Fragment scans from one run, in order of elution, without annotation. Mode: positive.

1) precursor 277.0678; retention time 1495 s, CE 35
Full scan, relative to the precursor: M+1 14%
(235.107,100)
(259.140,25)
(258.182,7)
(177.006,6)
(148.064,4)
(217.261,3)
(260.085,2)
(233.956,2)
(130.001,2)
(221.257,2)
(270.874,2)
(203.118,1)
(249.037,1)
(183.082,1)

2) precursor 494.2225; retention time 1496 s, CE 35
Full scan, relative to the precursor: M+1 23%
(151.007,100)
(182.055,35)
(313.010,27)
(164.980,9)
(296.754,5)
(279.002,5)
(476.088,4)
(261.052,3)
(183.156,3)
(242.871,2)
(358.004,2)
(362.319,2)
(376.041,2)
(332.328,2)

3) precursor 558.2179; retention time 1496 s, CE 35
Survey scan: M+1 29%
(182.069,100)
(164.964,11)
(540.078,10)
(377.783,4)
(197.036,3)
(539.477,2)
(366.084,2)
(540.691,2)
(376.909,2)
(311.118,2)
(496.573,1)
(426.197,1)
(266.963,1)
(179.082,1)

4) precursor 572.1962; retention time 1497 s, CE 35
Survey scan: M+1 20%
(182.037,100)
(164.916,9)
(391.112,3)
(554.353,2)
(410.120,2)
(512.282,1)

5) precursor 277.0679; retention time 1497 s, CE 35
(235.142,100)
(259.257,33)
(147.969,11)
(248.986,10)
(177.111,8)
(260.162,6)
(231.223,5)
(221.004,5)
(171.004,4)
(201.050,3)
(142.963,3)
(261.059,3)
(241.088,2)
(144.013,2)

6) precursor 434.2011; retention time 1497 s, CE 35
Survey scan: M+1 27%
(182.035,100)
(302.204,19)
(165.059,16)
(335.195,10)
(136.032,7)
(345.218,5)
(389.292,4)
(344.359,4)
(146.966,4)
(203.048,4)
(416.292,2)
(417.305,2)
(388.398,1)
(272.103,1)

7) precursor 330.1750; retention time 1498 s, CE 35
(312.329,100)
(313.174,37)
(151.058,14)
(167.961,9)
(286.252,7)
(149.848,4)
(106.025,4)
(270.261,3)
(321.303,3)
(253.924,2)
(131.908,2)
(284.218,2)
(169.149,2)
(294.159,2)

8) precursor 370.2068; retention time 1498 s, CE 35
(132.088,100)
(208.137,15)
(352.242,14)
(182.224,10)
(324.183,7)
(341.398,7)
(239.070,7)
(334.998,6)
(183.211,6)
(325.837,6)
(353.194,5)
(270.070,4)
(173.123,3)
(342.265,3)

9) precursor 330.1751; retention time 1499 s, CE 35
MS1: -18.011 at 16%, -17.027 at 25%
(312.384,100)
(313.048,86)
(151.049,25)
(167.985,17)
(289.023,10)
(315.866,5)
(286.268,5)
(106.089,4)
(230.189,4)
(228.057,3)
(299.990,3)
(149.961,3)
(113.046,3)
(212.169,2)

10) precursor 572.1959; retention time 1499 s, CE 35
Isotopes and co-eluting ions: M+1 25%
(182.063,100)
(164.978,19)
(553.961,17)
(454.120,9)
(526.205,5)
(410.129,4)
(508.213,4)
(380.107,3)
(440.016,3)
(390.160,3)
(552.147,3)
(352.051,2)
(511.606,2)
(490.677,2)

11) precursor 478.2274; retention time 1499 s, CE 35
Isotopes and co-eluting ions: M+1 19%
(181.985,100)
(296.881,36)
(165.008,17)
(360.198,17)
(459.465,12)
(433.744,11)
(437.063,10)
(460.142,7)
(461.316,7)
(281.232,6)
(359.372,6)
(316.221,6)
(184.019,5)
(135.966,5)

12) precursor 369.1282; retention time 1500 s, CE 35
(182.056,100)
(327.295,36)
(240.071,15)
(350.811,14)
(206.827,12)
(323.140,11)
(137.099,11)
(283.117,10)
(360.026,8)
(239.200,8)
(165.036,7)
(218.880,6)
(297.931,6)
(136.027,6)

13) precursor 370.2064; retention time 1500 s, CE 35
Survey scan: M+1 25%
(131.985,100)
(270.099,13)
(324.272,9)
(327.181,7)
(296.331,7)
(208.214,7)
(341.425,7)
(173.205,6)
(183.061,5)
(334.164,5)
(351.839,4)
(204.221,4)
(212.940,3)
(218.179,3)

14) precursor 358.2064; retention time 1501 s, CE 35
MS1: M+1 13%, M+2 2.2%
(151.060,100)
(313.036,13)
(340.324,9)
(196.193,5)
(178.111,2)
(133.064,2)
(298.359,1)

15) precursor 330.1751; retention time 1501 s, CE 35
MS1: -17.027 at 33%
(313.101,100)
(151.016,35)
(288.743,35)
(311.691,25)
(168.022,17)
(149.999,13)
(283.843,10)
(286.062,7)
(320.932,6)
(197.099,4)
(267.173,4)
(306.343,4)
(315.025,4)
(101.878,3)

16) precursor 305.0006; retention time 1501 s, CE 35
(263.918,100)
(262.943,13)
(287.108,12)
(281.242,10)
(258.920,8)
(286.117,6)
(281.954,5)
(241.120,3)
(276.933,3)
(288.291,3)
(261.011,2)
(219.988,1)
(143.067,1)
(245.249,1)

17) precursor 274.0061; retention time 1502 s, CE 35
(256.170,100)
(228.159,25)
(238.094,22)
(163.176,18)
(233.058,14)
(231.159,14)
(236.206,12)
(203.123,10)
(265.264,10)
(229.998,10)
(215.058,8)
(246.092,7)
(175.118,7)
(176.121,7)

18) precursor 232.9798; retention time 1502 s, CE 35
(217.864,100)
(209.837,93)
(215.053,27)
(176.932,23)
(194.930,16)
(214.005,8)
(116.072,8)
(187.142,8)
(189.032,8)
(188.126,4)
(171.033,3)
(205.086,3)
(204.210,2)
(186.178,2)

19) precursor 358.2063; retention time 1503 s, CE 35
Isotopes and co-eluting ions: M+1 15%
(151.030,100)
(312.880,14)
(196.026,6)
(133.029,3)
(312.252,2)
(178.016,2)

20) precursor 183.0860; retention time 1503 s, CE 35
(164.989,100)
(165.962,56)
(146.970,50)
(137.083,13)
(141.989,12)
(129.021,9)
(136.062,6)
(111.046,2)
(68.944,2)
(98.961,2)

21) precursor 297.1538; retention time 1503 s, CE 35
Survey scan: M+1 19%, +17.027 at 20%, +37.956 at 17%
(279.115,100)
(134.997,73)
(281.170,49)
(99.041,26)
(239.053,17)
(280.342,14)
(251.126,12)
(253.000,11)
(261.118,9)
(269.018,6)
(132.885,6)
(117.047,4)
(177.155,4)
(165.152,4)

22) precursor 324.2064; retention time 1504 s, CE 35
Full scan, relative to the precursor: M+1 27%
(268.172,100)
(212.033,3)
(306.014,2)

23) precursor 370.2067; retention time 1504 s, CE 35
(131.964,100)
(352.246,26)
(208.161,18)
(324.078,11)
(326.033,7)
(334.676,6)
(241.255,6)
(190.110,5)
(362.390,5)
(360.865,4)
(325.031,4)
(156.044,3)
(138.018,3)
(322.352,3)

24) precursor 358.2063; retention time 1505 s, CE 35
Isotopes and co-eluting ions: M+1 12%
(151.114,100)
(312.846,16)
(340.383,6)
(196.019,5)
(133.025,2)
(178.031,1)

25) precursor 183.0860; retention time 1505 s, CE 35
(165.006,100)
(146.984,53)
(165.988,33)
(141.910,11)
(129.014,9)
(137.069,8)
(136.009,5)
(68.986,3)
(110.984,3)
(99.038,2)

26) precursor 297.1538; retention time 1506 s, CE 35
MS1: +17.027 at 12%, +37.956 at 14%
(134.992,100)
(279.169,93)
(98.989,33)
(281.049,31)
(253.163,11)
(239.139,11)
(254.999,10)
(261.124,7)
(146.872,7)
(211.108,7)
(175.116,5)
(269.255,4)
(179.021,3)
(255.969,3)

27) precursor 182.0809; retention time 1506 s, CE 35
(164.920,100)
(136.096,26)

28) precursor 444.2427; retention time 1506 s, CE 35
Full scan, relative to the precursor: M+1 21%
(150.949,100)
(313.021,35)
(400.161,11)
(312.308,7)
(133.030,2)
(426.391,1)
(263.079,1)
(132.067,1)
(196.090,1)
(361.155,1)

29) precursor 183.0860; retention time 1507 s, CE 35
(165.012,100)
(147.003,57)
(166.009,28)
(141.913,11)
(129.005,10)
(137.033,6)
(69.045,3)
(111.053,3)
(136.019,3)
(98.974,2)
(104.963,1)
(86.975,1)

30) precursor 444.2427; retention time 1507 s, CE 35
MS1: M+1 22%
(151.054,100)
(313.081,37)
(400.133,8)
(133.072,2)
(426.319,1)

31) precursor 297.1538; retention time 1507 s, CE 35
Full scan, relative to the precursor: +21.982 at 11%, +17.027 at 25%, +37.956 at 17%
(279.239,100)
(135.027,82)
(281.240,25)
(98.984,21)
(253.093,20)
(255.234,19)
(261.080,9)
(243.275,8)
(211.159,8)
(239.133,8)
(251.007,7)
(117.040,7)
(288.321,5)
(132.910,5)

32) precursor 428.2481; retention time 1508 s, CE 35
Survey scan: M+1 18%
(297.034,100)
(134.978,65)
(132.033,43)
(296.368,27)
(410.389,19)
(300.139,11)
(266.187,8)
(384.134,6)
(400.758,5)
(269.095,3)
(330.077,3)
(231.088,3)
(128.893,3)
(230.273,3)

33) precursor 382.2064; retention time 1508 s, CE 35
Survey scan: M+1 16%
(132.076,100)
(364.229,43)
(253.083,22)
(220.192,15)
(337.208,13)
(167.031,10)
(354.346,10)
(261.316,10)
(234.095,6)
(336.155,6)
(346.322,6)
(252.088,5)
(362.831,5)
(311.072,5)

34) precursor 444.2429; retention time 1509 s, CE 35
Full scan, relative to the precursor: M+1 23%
(151.073,100)
(312.789,44)
(400.243,4)
(133.068,2)
(426.231,1)

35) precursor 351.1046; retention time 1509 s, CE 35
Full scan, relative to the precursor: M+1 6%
(333.043,100)
(219.092,24)
(253.096,22)
(188.012,12)
(209.122,11)
(293.120,9)
(323.305,9)
(291.138,9)
(305.242,8)
(176.130,8)
(306.381,6)
(341.801,5)
(330.861,5)
(239.199,5)

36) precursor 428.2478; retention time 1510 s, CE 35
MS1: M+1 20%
(296.923,100)
(134.950,68)
(132.046,53)
(410.366,16)
(409.349,10)
(300.282,10)
(314.710,7)
(233.209,6)
(279.024,6)
(135.873,6)
(392.347,4)
(261.031,3)
(381.235,3)
(393.046,3)

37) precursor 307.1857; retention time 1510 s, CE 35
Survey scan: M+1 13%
(175.990,100)
(289.189,9)
(164.039,8)
(261.089,3)
(129.988,2)
(271.137,2)
(290.057,1)
(126.981,1)
(132.066,1)
(297.880,1)
(263.055,1)
(277.053,1)

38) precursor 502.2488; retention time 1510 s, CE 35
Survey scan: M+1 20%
(238.925,100)
(371.093,70)
(370.340,27)
(294.927,24)
(484.082,7)
(259.224,6)
(294.236,4)
(485.158,4)
(241.092,3)
(257.885,2)
(190.779,2)
(277.030,2)
(174.844,2)
(340.246,2)

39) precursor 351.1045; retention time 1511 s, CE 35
(333.032,100)
(307.116,87)
(219.050,77)
(253.068,67)
(188.181,59)
(305.208,57)
(291.091,57)
(176.187,37)
(134.068,36)
(209.127,36)
(279.182,33)
(121.907,26)
(336.170,22)
(342.882,22)

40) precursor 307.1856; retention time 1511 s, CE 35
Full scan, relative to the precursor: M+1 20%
(176.012,100)
(289.102,10)
(164.075,8)
(261.040,4)
(130.047,3)
(290.148,2)
(271.116,1)
(276.053,1)

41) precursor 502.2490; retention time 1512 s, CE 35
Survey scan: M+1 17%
(238.973,100)
(370.952,67)
(208.989,28)
(370.137,22)
(258.947,15)
(295.283,12)
(162.918,11)
(258.312,6)
(264.082,4)
(456.361,4)
(145.090,3)
(353.126,3)
(172.924,2)
(335.069,2)

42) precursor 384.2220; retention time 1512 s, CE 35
(132.102,100)
(366.239,80)
(264.138,29)
(263.014,12)
(282.351,12)
(204.048,7)
(348.292,7)
(349.315,5)
(237.011,5)
(228.246,5)
(339.242,4)
(355.934,4)
(255.160,4)
(310.270,3)

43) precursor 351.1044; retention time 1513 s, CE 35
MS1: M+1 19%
(333.141,100)
(219.087,46)
(307.245,28)
(323.029,21)
(253.075,17)
(293.274,17)
(334.288,15)
(292.285,13)
(270.309,13)
(314.202,13)
(264.108,13)
(175.104,12)
(249.173,12)
(335.929,12)

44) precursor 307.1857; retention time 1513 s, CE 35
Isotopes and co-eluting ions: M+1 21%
(176.091,100)
(289.184,8)
(164.024,5)
(131.971,3)
(130.046,3)
(261.037,2)
(289.994,2)

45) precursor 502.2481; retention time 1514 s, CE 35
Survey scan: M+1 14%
(238.893,100)
(370.769,88)
(208.780,32)
(294.826,21)
(162.973,9)
(483.660,5)
(173.103,4)
(264.084,4)
(259.008,4)
(145.160,4)
(353.129,4)
(321.941,2)
(340.276,2)
(275.016,2)

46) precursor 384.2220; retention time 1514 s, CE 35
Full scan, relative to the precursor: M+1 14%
(132.071,100)
(366.195,83)
(264.130,51)
(348.096,9)
(263.051,9)
(349.159,5)
(338.372,5)
(282.752,5)
(367.403,5)
(376.188,5)
(244.981,5)
(341.297,4)
(236.973,4)
(255.159,4)

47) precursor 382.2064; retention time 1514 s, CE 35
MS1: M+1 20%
(132.031,100)
(252.985,72)
(236.081,10)
(364.338,8)
(336.056,8)
(220.148,6)
(363.428,3)
(150.143,3)
(117.096,3)
(307.702,2)
(341.252,2)
(372.705,2)
(219.215,2)
(251.307,2)

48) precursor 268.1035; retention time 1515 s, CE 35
(135.965,100)

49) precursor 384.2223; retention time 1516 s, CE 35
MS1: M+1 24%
(366.249,100)
(131.916,95)
(264.173,29)
(263.248,15)
(348.190,15)
(222.116,9)
(253.030,6)
(217.212,5)
(353.997,4)
(349.208,3)
(256.263,3)
(228.090,3)
(255.113,3)
(282.333,3)

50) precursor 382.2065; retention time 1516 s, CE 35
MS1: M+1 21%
(131.939,100)
(253.047,95)
(236.093,10)
(307.005,7)
(363.696,7)
(364.342,6)
(220.265,5)
(336.084,4)
(218.110,3)
(202.072,3)
(166.951,3)
(251.085,3)
(337.318,3)
(347.247,2)

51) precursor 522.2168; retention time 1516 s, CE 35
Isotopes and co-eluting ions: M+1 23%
(211.151,100)
(294.180,86)
(359.220,35)
(504.312,31)
(505.090,19)
(312.965,18)
(182.118,17)
(270.213,12)
(470.922,12)
(218.167,11)
(341.943,11)
(249.040,10)
(430.295,10)
(179.090,9)

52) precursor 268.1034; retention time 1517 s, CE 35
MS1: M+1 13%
(135.936,100)

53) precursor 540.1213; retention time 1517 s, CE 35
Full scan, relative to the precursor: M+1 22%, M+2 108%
(335.971,100)
(410.984,77)
(522.077,12)
(308.067,10)
(319.123,5)
(231.030,3)
(233.056,3)
(333.986,2)
(227.181,1)
(409.190,1)

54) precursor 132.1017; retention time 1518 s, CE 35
(85.930,100)

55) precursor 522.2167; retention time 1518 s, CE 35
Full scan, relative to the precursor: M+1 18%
(211.055,100)
(294.072,28)
(359.913,26)
(504.283,18)
(393.362,11)
(487.183,9)
(403.303,9)
(229.248,7)
(479.761,6)
(267.847,6)
(314.028,5)
(385.246,5)
(244.999,4)
(382.286,4)

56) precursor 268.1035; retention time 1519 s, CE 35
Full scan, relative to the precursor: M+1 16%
(135.955,100)

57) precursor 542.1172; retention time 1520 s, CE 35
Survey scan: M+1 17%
(338.018,100)
(413.161,71)
(412.258,19)
(337.257,18)
(524.168,12)
(310.101,11)
(336.078,8)
(233.111,8)
(321.028,6)
(411.060,5)
(523.440,4)
(309.294,2)
(467.279,1)

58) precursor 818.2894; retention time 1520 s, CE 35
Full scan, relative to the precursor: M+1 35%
(364.943,100)
(346.971,69)
(436.119,64)
(800.066,46)
(332.123,30)
(329.079,25)
(287.078,18)
(450.987,14)
(269.077,14)
(302.998,11)
(615.050,10)
(432.787,7)
(315.314,7)
(521.311,6)

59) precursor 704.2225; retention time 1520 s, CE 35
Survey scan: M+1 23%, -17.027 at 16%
(364.857,100)
(520.904,30)
(287.053,29)
(219.079,28)
(346.994,22)
(668.103,9)
(451.008,8)
(329.113,8)
(269.024,7)
(538.796,7)
(668.990,6)
(686.021,5)
(457.184,4)
(650.837,4)

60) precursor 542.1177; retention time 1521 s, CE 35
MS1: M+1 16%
(338.036,100)
(413.086,70)
(337.013,14)
(412.097,12)
(310.146,11)
(524.238,11)
(336.022,8)
(233.103,5)
(411.027,5)
(321.035,5)
(523.201,2)
(395.127,1)
(308.079,1)

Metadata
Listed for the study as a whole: Petroselinum crispum, blank sample
MS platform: LTQ-FT (Thermo Fisher Scientific)
This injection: treatment: greenhouse grown, 34S labeled; cultivar: Paramount; organism: Petroselinum crispum; tissue: shoot
Data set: LC-MS analysis of parsley
